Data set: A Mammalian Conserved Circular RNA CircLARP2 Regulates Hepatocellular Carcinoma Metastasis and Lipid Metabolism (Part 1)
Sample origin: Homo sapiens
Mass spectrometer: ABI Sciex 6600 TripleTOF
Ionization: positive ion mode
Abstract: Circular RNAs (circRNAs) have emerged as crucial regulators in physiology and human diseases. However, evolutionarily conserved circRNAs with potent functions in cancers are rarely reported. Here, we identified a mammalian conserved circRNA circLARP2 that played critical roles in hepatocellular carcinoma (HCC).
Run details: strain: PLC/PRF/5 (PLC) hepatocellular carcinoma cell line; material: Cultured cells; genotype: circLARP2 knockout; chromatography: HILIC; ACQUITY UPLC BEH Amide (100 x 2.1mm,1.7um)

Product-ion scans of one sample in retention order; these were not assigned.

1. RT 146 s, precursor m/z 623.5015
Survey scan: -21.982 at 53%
MAJOR [> 15 %]: 184.071	69.069	83.089	91.049	104.100	184.080	185.071

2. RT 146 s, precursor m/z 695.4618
MAJOR [> 15 %]: 146.980	571.456	571.473	571.496	184.088

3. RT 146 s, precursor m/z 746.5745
MINOR [≤ 15 %]: 732.563	605.531
MAJOR [> 15 %]: 184.073	746.584

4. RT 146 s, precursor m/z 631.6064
MAJOR [> 15 %]: 631.598

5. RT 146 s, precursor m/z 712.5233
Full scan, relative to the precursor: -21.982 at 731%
MAJOR [> 15 %]: 712.525	653.447	653.468	163.952	184.065	339.278	364.265	653.407	653.515

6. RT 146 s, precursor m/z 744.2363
MINOR [≤ 15 %]: 685.381	685.399	685.417	86.098	504.342	740.500	124.997	476.303	480.304	561.399	599.484	685.480
MAJOR [> 15 %]: 184.071	603.534

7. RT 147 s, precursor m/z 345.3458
MAJOR [> 15 %]: 284.295	242.188	242.206	258.262	328.087

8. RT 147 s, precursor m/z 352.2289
MINOR [≤ 15 %]: 249.186	91.051	120.082	189.067	249.197	91.061	98.015	98.024	189.080	289.106
MAJOR [> 15 %]: 160.042	176.065	292.199	114.040

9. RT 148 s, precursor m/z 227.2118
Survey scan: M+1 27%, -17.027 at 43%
MAJOR [> 15 %]: 55.055	56.049	57.071	67.057	95.087	105.069	109.092	199.101

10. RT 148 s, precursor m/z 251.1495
MAJOR [> 15 %]: 59.049	110.069	83.061	86.092	98.978	98.992	138.067	178.127	251.148

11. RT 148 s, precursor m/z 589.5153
MINOR [≤ 15 %]: 589.439	589.559
MAJOR [> 15 %]: 589.514	589.538	589.466

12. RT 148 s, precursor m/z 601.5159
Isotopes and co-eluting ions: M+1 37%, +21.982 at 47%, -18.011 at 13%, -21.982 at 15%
MINOR [≤ 15 %]: 95.081	314.297	67.053	83.084	133.083	149.140	263.222	263.238	265.251	313.281	339.283	416.241	589.504
MAJOR [> 15 %]: 601.520

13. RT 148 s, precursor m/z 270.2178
MAJOR [> 15 %]: 57.070	69.066	71.086	210.176

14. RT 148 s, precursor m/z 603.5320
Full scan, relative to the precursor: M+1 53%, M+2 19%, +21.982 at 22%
MAJOR [> 15 %]: 265.257	69.076	81.067	83.084	97.099	109.095	125.131	67.051	69.067	95.078	111.114	123.113	135.112	153.132

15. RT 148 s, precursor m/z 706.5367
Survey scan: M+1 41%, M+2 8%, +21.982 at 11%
MINOR [≤ 15 %]: 185.073	186.074
MAJOR [> 15 %]: 184.072	706.528

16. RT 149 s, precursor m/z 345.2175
MAJOR [> 15 %]: 284.301	116.049	116.060	184.196	225.171	242.186

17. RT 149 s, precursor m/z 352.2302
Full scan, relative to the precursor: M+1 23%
MINOR [≤ 15 %]: 91.058	98.028	114.030	249.177	65.034	85.007	195.139	291.293	292.229
MAJOR [> 15 %]: 160.042	176.068	249.192	292.203	114.040

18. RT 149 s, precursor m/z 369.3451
MAJOR [> 15 %]: 100.077	219.060	310.268	162.034	369.345	160.042	176.072	70.064	83.047	98.062	162.048	173.051	174.038	184.004

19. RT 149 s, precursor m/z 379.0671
MAJOR [> 15 %]: 45.033	89.055	204.004	238.038	87.048	102.067	238.023	73.027	133.084	177.101	204.018

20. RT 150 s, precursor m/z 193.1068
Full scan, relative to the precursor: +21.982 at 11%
MAJOR [> 15 %]: 175.106	105.065	107.051	122.066

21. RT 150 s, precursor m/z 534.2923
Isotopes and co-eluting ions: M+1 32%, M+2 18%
MAJOR [> 15 %]: 104.107	534.289	475.214	475.233

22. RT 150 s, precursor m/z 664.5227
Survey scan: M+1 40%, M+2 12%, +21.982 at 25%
MAJOR [> 15 %]: 184.073	664.517	577.515

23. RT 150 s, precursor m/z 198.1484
MAJOR [> 15 %]: 43.053

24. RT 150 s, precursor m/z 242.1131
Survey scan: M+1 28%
MAJOR [> 15 %]: 110.072	43.052	86.095	142.036

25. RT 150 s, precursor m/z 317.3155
MINOR [≤ 15 %]: 58.069	70.062	115.084	156.169	158.084	212.239	256.099
MAJOR [> 15 %]: 256.263	69.069	88.072	102.088	214.174	214.190	230.242

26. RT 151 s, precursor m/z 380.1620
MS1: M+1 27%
MAJOR [> 15 %]: 46.067	160.042	176.074	89.064	204.007	45.032	177.105	189.067	238.019	239.021	245.046	335.113	380.164

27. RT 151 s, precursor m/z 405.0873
MAJOR [> 15 %]: 205.984

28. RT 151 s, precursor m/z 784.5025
MINOR [≤ 15 %]: 133.091	177.112	221.146	265.164	679.437	723.433
MAJOR [> 15 %]: 784.497	184.073	767.493	133.083	725.480	767.415	89.063	725.510

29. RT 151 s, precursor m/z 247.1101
MAJOR [> 15 %]: 136.051	144.081

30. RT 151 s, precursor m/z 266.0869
MINOR [≤ 15 %]: 59.052	101.079	103.032
MAJOR [> 15 %]: 136.064	266.086
